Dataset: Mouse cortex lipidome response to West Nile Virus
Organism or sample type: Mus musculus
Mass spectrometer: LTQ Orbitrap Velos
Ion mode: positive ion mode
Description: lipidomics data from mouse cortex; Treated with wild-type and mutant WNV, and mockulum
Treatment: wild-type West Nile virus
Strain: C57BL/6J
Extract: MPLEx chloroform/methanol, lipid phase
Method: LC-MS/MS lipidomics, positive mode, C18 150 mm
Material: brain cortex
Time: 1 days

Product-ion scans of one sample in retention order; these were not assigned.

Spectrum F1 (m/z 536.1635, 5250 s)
- 147.066 (4.4)
- 149.045 (68.1)
- 167.055 (15.9)
- 221.084 (14.9)
- 223.063 (10.1)
- 225.043 (6.1)
- 239.094 (4.9)
- 281.051 (83.6)
- 299.061 (100.0)
- 320.919 (2.5)
- 322.910 (2.3)
- 326.965 (7.8)
- 341.017 (10.3)
- 344.976 (30.0)
- 355.070 (3.2)
- 359.027 (16.5)
- 415.035 (36.5)
- 417.856 (10.2)
- 476.869 (5.1)

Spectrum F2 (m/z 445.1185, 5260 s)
- 123.096 (18.1)
- 139.183 (13.1)
- 195.055 (19.4)
- 207.118 (12.0)
- 209.108 (10.4)
- 215.182 (9.6)
- 239.019 (16.9)
- 253.202 (18.0)
- 289.260 (10.7)
- 312.296 (11.4)
- 313.260 (16.8)
- 321.127 (10.0)
- 329.402 (35.1)
- 331.327 (12.8)
- 332.154 (14.1)
- 333.215 (13.6)
- 357.268 (19.6)
- 360.111 (52.1)
- 363.298 (15.2)
- 385.337 (37.0)
- 387.074 (13.8)
- 388.461 (11.6)
- 399.181 (22.3)
- 403.490 (16.6)
- 409.292 (24.8)
- 426.387 (33.3)
- 427.287 (67.6)
- 429.228 (100.0)

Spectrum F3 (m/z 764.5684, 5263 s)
- 183.991 (2.9)
- 623.583 (100.0)
- 665.573 (2.6)
- 676.272 (2.8)
- 679.470 (3.4)
- 682.313 (2.1)
- 693.423 (2.1)
- 704.232 (7.6)
- 706.001 (4.0)
- 729.083 (3.1)
- 746.502 (6.5)
- 747.719 (5.5)

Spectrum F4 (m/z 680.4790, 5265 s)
- 311.250 (6.9)
- 345.223 (7.8)
- 347.212 (6.7)
- 424.349 (6.4)
- 443.438 (6.0)
- 516.332 (8.1)
- 548.432 (7.2)
- 568.446 (6.1)
- 585.432 (6.1)
- 592.063 (6.9)
- 593.088 (5.9)
- 595.186 (54.6)
- 598.130 (30.7)
- 601.515 (6.1)
- 606.670 (10.3)
- 617.512 (7.0)
- 620.304 (36.3)
- 621.932 (15.5)
- 623.602 (8.3)
- 624.325 (47.8)
- 625.228 (10.3)
- 636.011 (8.6)
- 638.120 (11.2)
- 653.115 (8.0)
- 662.432 (100.0)
- 663.516 (57.2)
- 664.690 (8.4)
- 672.437 (8.4)

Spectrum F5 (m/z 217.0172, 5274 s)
- 83.087 (4.0)
- 85.090 (2.8)
- 109.090 (8.9)
- 114.968 (3.6)
- 116.966 (4.8)
- 133.014 (8.9)
- 143.015 (6.3)
- 147.087 (10.8)
- 155.158 (54.2)
- 157.104 (100.0)
- 158.034 (10.8)
- 159.090 (27.4)
- 171.164 (8.5)
- 173.077 (48.1)
- 174.075 (7.7)
- 175.028 (10.7)
- 176.118 (4.3)
- 182.977 (2.7)
- 189.058 (19.6)
- 198.108 (3.0)
- 199.098 (54.8)
- 200.060 (9.9)

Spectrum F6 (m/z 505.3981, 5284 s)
- 123.030 (5.0)
- 264.020 (5.6)
- 311.150 (5.9)
- 331.289 (6.4)
- 337.370 (6.7)
- 341.216 (5.5)
- 357.205 (6.0)
- 375.200 (4.8)
- 387.077 (4.9)
- 405.064 (5.1)
- 411.251 (6.7)
- 417.342 (12.3)
- 419.446 (10.6)
- 420.114 (10.1)
- 423.307 (7.0)
- 429.392 (7.0)
- 431.330 (11.0)
- 443.394 (5.2)
- 445.274 (43.2)
- 447.223 (20.2)
- 459.355 (5.1)
- 461.402 (5.5)
- 469.338 (7.0)
- 473.309 (6.1)
- 487.411 (100.0)
- 488.413 (12.7)
- 489.053 (13.2)
- 496.740 (16.4)

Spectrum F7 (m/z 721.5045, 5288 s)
- 184.141 (10.1)
- 325.137 (9.8)
- 397.420 (13.5)
- 437.130 (12.6)
- 463.438 (14.3)
- 493.336 (14.2)
- 535.312 (12.7)
- 538.581 (11.5)
- 547.443 (10.3)
- 573.494 (13.9)
- 580.537 (12.7)
- 595.487 (11.7)
- 602.914 (14.6)
- 606.078 (25.3)
- 606.932 (9.8)
- 622.570 (11.3)
- 623.600 (11.6)
- 636.460 (9.6)
- 639.700 (21.7)
- 647.461 (12.7)
- 660.469 (17.2)
- 661.608 (48.4)
- 662.531 (19.3)
- 663.451 (16.5)
- 677.257 (10.5)
- 702.972 (39.8)
- 703.613 (100.0)
- 704.492 (32.9)

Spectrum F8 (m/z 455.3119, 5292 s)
- 181.079 (17.0)
- 209.139 (26.1)
- 211.144 (15.7)
- 283.226 (15.7)
- 295.096 (15.5)
- 307.107 (27.5)
- 313.253 (13.7)
- 315.188 (15.5)
- 325.160 (19.3)
- 329.207 (12.5)
- 339.193 (24.2)
- 365.261 (20.8)
- 367.296 (36.3)
- 370.222 (41.4)
- 373.125 (39.1)
- 381.333 (38.2)
- 383.232 (12.3)
- 395.219 (64.9)
- 397.230 (29.5)
- 408.427 (15.7)
- 409.406 (14.7)
- 411.271 (14.9)
- 413.423 (12.6)
- 419.333 (24.5)
- 428.272 (12.6)
- 434.513 (21.6)
- 437.356 (100.0)
- 438.231 (34.2)

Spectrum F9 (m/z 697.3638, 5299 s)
- 311.329 (38.6)
- 313.223 (4.8)
- 321.154 (4.3)
- 323.286 (28.0)
- 329.130 (3.5)
- 340.123 (13.8)
- 349.294 (5.2)
- 407.159 (3.7)
- 433.194 (5.6)
- 511.384 (4.8)
- 527.206 (5.5)
- 533.213 (3.8)
- 573.515 (6.8)
- 577.558 (18.7)
- 594.767 (3.4)
- 597.536 (3.9)
- 599.553 (100.0)
- 609.456 (6.3)
- 612.147 (17.8)
- 615.078 (5.8)
- 623.305 (3.6)
- 636.678 (3.5)
- 637.364 (19.0)
- 638.587 (5.3)
- 639.291 (5.4)
- 678.576 (26.0)
- 679.608 (22.9)
- 680.320 (37.5)

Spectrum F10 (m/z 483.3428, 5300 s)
- 165.081 (1.2)
- 209.002 (1.2)
- 227.176 (2.6)
- 255.163 (3.3)
- 283.242 (1.2)
- 295.137 (1.2)
- 301.161 (2.2)
- 309.231 (1.6)
- 329.107 (3.9)
- 343.194 (1.9)
- 351.307 (1.4)
- 353.091 (3.5)
- 363.207 (1.2)
- 365.274 (1.9)
- 375.123 (1.6)
- 377.076 (2.0)
- 395.179 (2.3)
- 398.097 (3.8)
- 401.085 (2.7)
- 409.258 (3.9)
- 423.209 (6.1)
- 425.281 (3.8)
- 437.200 (1.5)
- 439.074 (3.0)
- 465.280 (12.1)
- 466.377 (9.1)
- 474.393 (1.2)
- 483.339 (100.0)

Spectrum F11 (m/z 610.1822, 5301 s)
- 127.826 (2.9)
- 149.045 (46.7)
- 167.055 (10.4)
- 221.084 (62.1)
- 221.924 (3.3)
- 225.041 (7.7)
- 225.916 (3.1)
- 226.855 (3.2)
- 239.094 (25.2)
- 239.748 (3.2)
- 246.794 (3.5)
- 255.231 (3.4)
- 266.999 (14.3)
- 273.110 (3.6)
- 281.051 (29.1)
- 282.810 (3.0)
- 283.263 (30.2)
- 285.009 (100.0)
- 299.061 (38.5)
- 326.961 (3.7)
- 343.253 (3.2)
- 344.976 (21.5)
- 355.069 (92.3)
- 400.983 (26.5)
- 415.033 (8.5)
- 418.996 (16.8)

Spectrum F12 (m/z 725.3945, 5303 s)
- 237.106 (2.7)
- 333.375 (13.4)
- 339.938 (8.8)
- 351.370 (34.7)
- 361.290 (2.8)
- 364.318 (7.6)
- 365.308 (2.9)
- 441.169 (3.3)
- 493.267 (4.8)
- 555.456 (3.8)
- 577.077 (3.7)
- 605.671 (12.2)
- 626.776 (6.7)
- 627.571 (100.0)
- 640.101 (6.8)
- 640.862 (5.1)
- 651.410 (2.7)
- 663.971 (4.3)
- 665.344 (12.5)
- 667.109 (6.1)
- 680.651 (4.2)
- 681.606 (11.1)
- 682.496 (3.9)
- 689.138 (3.7)
- 690.545 (3.3)
- 706.847 (16.9)
- 707.609 (15.5)
- 708.459 (25.0)

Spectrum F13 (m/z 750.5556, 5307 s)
- 330.264 (22.1)
- 361.241 (25.6)
- 364.185 (56.0)
- 365.210 (40.0)
- 366.319 (17.8)
- 386.977 (19.0)
- 390.277 (76.1)
- 483.211 (21.6)
- 542.270 (16.5)
- 564.347 (15.8)
- 568.391 (22.4)
- 585.829 (21.6)
- 609.553 (100.0)
- 611.251 (16.9)
- 651.649 (29.1)
- 652.690 (56.2)
- 663.511 (21.9)
- 665.574 (48.0)
- 667.998 (19.6)
- 690.452 (77.0)
- 692.491 (27.8)
- 705.618 (23.0)
- 706.809 (35.6)
- 707.521 (32.7)
- 722.941 (16.8)
- 731.616 (16.5)
- 732.677 (93.5)
- 733.407 (49.9)

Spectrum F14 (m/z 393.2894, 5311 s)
- 171.105 (15.2)
- 195.186 (9.1)
- 200.094 (9.6)
- 201.173 (9.8)
- 204.938 (17.4)
- 219.230 (11.1)
- 235.135 (22.3)
- 251.304 (12.5)
- 259.293 (14.2)
- 261.211 (20.9)
- 281.259 (9.1)
- 287.140 (29.5)
- 291.217 (13.4)
- 305.187 (21.1)
- 307.847 (13.0)
- 308.823 (21.5)
- 311.084 (30.6)
- 317.313 (13.6)
- 319.312 (32.3)
- 330.216 (11.5)
- 331.240 (9.9)
- 333.077 (78.7)
- 334.237 (10.9)
- 335.251 (56.3)
- 347.267 (21.1)
- 351.175 (13.0)
- 375.276 (100.0)
- 376.333 (57.8)

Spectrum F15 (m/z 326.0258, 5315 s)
- 223.978 (4.2)
- 224.978 (32.5)
- 266.005 (41.0)
- 266.989 (100.0)

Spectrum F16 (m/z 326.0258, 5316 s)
- 64.024 (3.9)
- 169.148 (2.0)
- 183.181 (2.1)
- 189.054 (2.2)
- 209.130 (5.3)
- 233.145 (3.1)
- 241.197 (5.0)
- 243.962 (3.4)
- 248.137 (3.9)
- 260.303 (2.0)
- 266.072 (100.0)
- 267.109 (39.7)
- 268.137 (10.3)
- 273.302 (2.9)
- 279.194 (2.0)
- 280.275 (2.6)
- 281.036 (4.6)
- 290.279 (5.2)
- 291.124 (2.6)
- 294.040 (2.0)
- 307.260 (8.1)
- 308.204 (41.4)
- 309.255 (18.5)

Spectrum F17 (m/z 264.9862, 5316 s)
- 95.085 (4.2)
- 97.101 (3.5)
- 109.101 (2.9)
- 111.117 (2.8)
- 121.101 (2.7)
- 123.117 (3.8)
- 135.117 (2.5)
- 149.132 (2.9)
- 221.992 (4.7)
- 222.976 (100.0)
- 223.977 (63.5)
- 224.978 (22.9)
- 247.242 (9.6)
- 247.971 (2.6)
- 264.986 (80.8)

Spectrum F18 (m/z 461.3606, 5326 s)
- 123.083 (9.0)
- 141.072 (24.6)
- 148.990 (18.4)
- 155.106 (12.7)
- 197.198 (12.2)
- 208.972 (9.9)
- 255.170 (13.2)
- 269.137 (9.4)
- 289.121 (62.0)
- 303.235 (29.1)
- 313.184 (9.0)
- 321.229 (12.4)
- 329.249 (19.4)
- 343.007 (14.1)
- 357.814 (9.0)
- 373.323 (57.3)
- 376.152 (26.3)
- 379.155 (10.1)
- 387.204 (18.5)
- 401.278 (50.0)
- 403.268 (33.9)
- 405.271 (28.5)
- 415.672 (18.5)
- 417.747 (13.7)
- 419.080 (12.0)
- 443.347 (100.0)
- 444.187 (44.1)
- 453.052 (9.9)

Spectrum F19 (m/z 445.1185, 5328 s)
- 133.146 (10.7)
- 145.024 (10.9)
- 179.209 (12.5)
- 240.124 (19.1)
- 283.148 (13.9)
- 298.805 (11.4)
- 307.147 (16.3)
- 313.167 (63.4)
- 323.275 (14.5)
- 329.306 (20.2)
- 331.264 (15.4)
- 340.997 (21.3)
- 353.062 (22.0)
- 357.072 (35.2)
- 359.971 (15.0)
- 371.267 (48.4)
- 383.152 (21.7)
- 385.155 (39.1)
- 387.033 (24.7)
- 388.267 (12.1)
- 399.139 (15.4)
- 409.444 (17.3)
- 415.170 (21.4)
- 425.284 (11.5)
- 426.184 (18.6)
- 427.302 (100.0)
- 429.166 (90.2)
- 436.864 (12.8)

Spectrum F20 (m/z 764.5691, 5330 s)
- 184.015 (2.8)
- 623.502 (100.0)
- 679.997 (2.2)
- 681.948 (2.5)
- 706.633 (4.1)
- 720.275 (2.3)
- 728.559 (2.8)
- 729.791 (4.5)
- 745.902 (2.6)
- 746.552 (7.8)
- 747.596 (9.4)

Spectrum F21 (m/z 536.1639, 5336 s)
- 147.066 (2.5)
- 149.045 (50.3)
- 167.055 (10.2)
- 221.084 (10.7)
- 223.063 (11.8)
- 225.042 (2.5)
- 239.094 (4.9)
- 281.051 (83.8)
- 299.061 (100.0)
- 326.965 (3.3)
- 341.017 (9.9)
- 344.976 (12.3)
- 359.028 (17.0)
- 415.036 (58.8)
- 417.856 (5.0)
- 476.868 (13.3)
- 503.107 (10.8)

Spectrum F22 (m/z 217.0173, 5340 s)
- 111.112 (4.1)
- 114.075 (2.2)
- 123.108 (4.9)
- 129.004 (13.0)
- 133.170 (4.5)
- 143.187 (8.0)
- 147.046 (24.1)
- 155.092 (36.3)
- 157.111 (100.0)
- 158.075 (4.0)
- 159.005 (3.1)
- 173.100 (59.5)
- 175.076 (10.2)
- 175.944 (5.9)
- 183.094 (4.4)
- 197.077 (2.9)
- 199.106 (40.8)
- 199.963 (2.6)
- 201.069 (5.4)

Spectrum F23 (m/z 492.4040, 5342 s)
- 235.255 (2.3)
- 270.230 (22.3)
- 278.309 (2.1)
- 330.179 (2.4)
- 348.048 (2.8)
- 372.148 (2.1)
- 374.135 (2.2)
- 391.106 (3.0)
- 394.324 (4.4)
- 402.240 (2.9)
- 403.404 (4.4)
- 404.261 (2.5)
- 407.162 (9.5)
- 408.266 (3.7)
- 409.999 (7.3)
- 411.112 (3.9)
- 416.279 (3.1)
- 429.175 (2.6)
- 432.076 (14.8)
- 433.192 (7.6)
- 434.283 (6.2)
- 438.375 (2.2)
- 447.270 (100.0)
- 448.171 (3.2)
- 456.180 (6.7)
- 465.131 (4.0)
- 474.331 (42.5)
- 475.378 (20.6)

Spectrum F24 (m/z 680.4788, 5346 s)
- 358.361 (5.8)
- 424.217 (6.3)
- 450.141 (7.0)
- 516.109 (7.1)
- 544.383 (6.3)
- 550.212 (7.0)
- 551.361 (12.0)
- 552.503 (7.5)
- 568.428 (8.5)
- 595.259 (43.3)
- 597.960 (7.6)
- 603.380 (6.2)
- 606.388 (6.1)
- 608.242 (7.1)
- 617.402 (6.7)
- 619.354 (6.4)
- 620.390 (25.4)
- 622.068 (13.5)
- 622.764 (7.3)
- 623.772 (11.9)
- 624.486 (38.6)
- 635.343 (6.9)
- 637.556 (11.2)
- 645.313 (15.6)
- 646.496 (6.0)
- 648.677 (7.7)
- 662.434 (100.0)
- 663.472 (55.9)

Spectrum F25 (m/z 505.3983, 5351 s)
- 253.320 (6.1)
- 269.336 (4.5)
- 281.274 (6.9)
- 337.855 (5.9)
- 343.317 (6.1)
- 378.206 (4.5)
- 389.651 (5.1)
- 391.410 (4.7)
- 399.178 (8.3)
- 403.238 (9.0)
- 417.375 (22.1)
- 419.962 (21.3)
- 421.014 (9.5)
- 423.120 (9.5)
- 429.338 (9.6)
- 431.342 (8.9)
- 443.438 (10.0)
- 445.238 (22.0)
- 447.233 (22.3)
- 449.296 (5.6)
- 459.547 (5.2)
- 460.905 (11.0)
- 462.998 (12.6)
- 463.870 (7.2)
- 469.366 (11.8)
- 487.429 (100.0)
- 488.412 (26.8)
- 496.526 (20.7)

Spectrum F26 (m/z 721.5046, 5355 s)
- 455.524 (14.6)
- 457.227 (22.5)
- 463.277 (15.7)
- 464.309 (14.8)
- 465.561 (15.9)
- 533.383 (17.7)
- 547.363 (37.3)
- 549.990 (16.7)
- 577.522 (17.4)
- 578.581 (14.8)
- 585.606 (22.7)
- 589.256 (14.5)
- 595.203 (15.0)
- 606.674 (18.2)
- 621.581 (19.7)
- 623.537 (24.5)
- 636.537 (17.2)
- 645.650 (15.9)
- 647.414 (35.0)
- 661.325 (69.2)
- 663.394 (32.9)
- 676.675 (22.0)
- 685.604 (22.9)
- 691.830 (35.5)
- 702.909 (57.6)
- 703.680 (100.0)
- 704.547 (39.9)
- 705.326 (18.4)

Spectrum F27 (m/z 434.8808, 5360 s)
- 178.098 (2.3)
- 179.034 (4.4)
- 209.001 (5.3)
- 210.952 (8.4)
- 212.878 (5.1)
- 320.889 (39.8)
- 322.960 (100.0)
- 324.866 (33.8)
- 361.396 (3.4)
- 370.167 (2.1)
- 373.313 (2.1)
- 374.163 (2.3)
- 375.283 (3.0)
- 377.198 (5.4)
- 391.255 (3.1)
- 393.477 (2.3)
- 399.284 (2.7)
- 416.269 (4.8)
- 417.330 (19.5)
- 418.320 (4.1)

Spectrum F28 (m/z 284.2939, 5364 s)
- 97.088 (4.8)
- 114.992 (5.8)
- 124.992 (4.3)
- 125.977 (6.5)
- 129.139 (5.0)
- 144.096 (6.9)
- 148.126 (4.9)
- 151.198 (4.6)
- 153.131 (10.6)
- 154.958 (4.6)
- 157.029 (4.3)
- 177.123 (12.4)
- 196.166 (7.2)
- 200.243 (4.4)
- 210.056 (5.7)
- 211.101 (7.5)
- 214.087 (15.1)
- 224.100 (29.7)
- 227.262 (26.9)
- 228.255 (14.8)
- 229.055 (7.0)
- 241.131 (5.4)
- 243.151 (4.8)
- 248.240 (68.2)
- 249.161 (68.7)
- 255.036 (4.5)
- 266.183 (99.7)
- 267.200 (100.0)

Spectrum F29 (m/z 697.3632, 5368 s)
- 305.258 (7.7)
- 311.288 (37.7)
- 312.182 (3.3)
- 323.262 (29.8)
- 339.897 (3.3)
- 509.192 (4.0)
- 523.211 (4.2)
- 533.308 (3.8)
- 539.297 (2.5)
- 556.560 (2.9)
- 561.426 (2.7)
- 577.543 (10.9)
- 598.600 (5.8)
- 599.504 (100.0)
- 608.767 (2.5)
- 612.147 (6.1)
- 615.032 (5.8)
- 636.871 (3.0)
- 637.472 (9.1)
- 638.691 (7.3)
- 639.414 (4.8)
- 654.628 (3.8)
- 655.511 (2.8)
- 669.385 (2.8)
- 678.752 (6.1)
- 679.561 (35.8)
- 680.341 (34.7)
- 681.149 (2.8)

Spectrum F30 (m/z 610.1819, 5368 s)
- 139.052 (2.9)
- 144.889 (3.3)
- 149.045 (46.0)
- 155.155 (3.3)
- 167.055 (10.1)
- 221.084 (71.2)
- 239.095 (25.4)
- 266.999 (16.2)
- 281.051 (39.6)
- 283.263 (33.5)
- 285.009 (100.0)
- 295.788 (2.9)
- 299.062 (34.2)
- 311.295 (6.0)
- 317.274 (3.3)
- 326.969 (6.6)
- 344.976 (12.7)
- 355.069 (93.6)
- 396.860 (3.8)
- 400.983 (25.2)
- 418.995 (14.9)
- 574.941 (3.4)
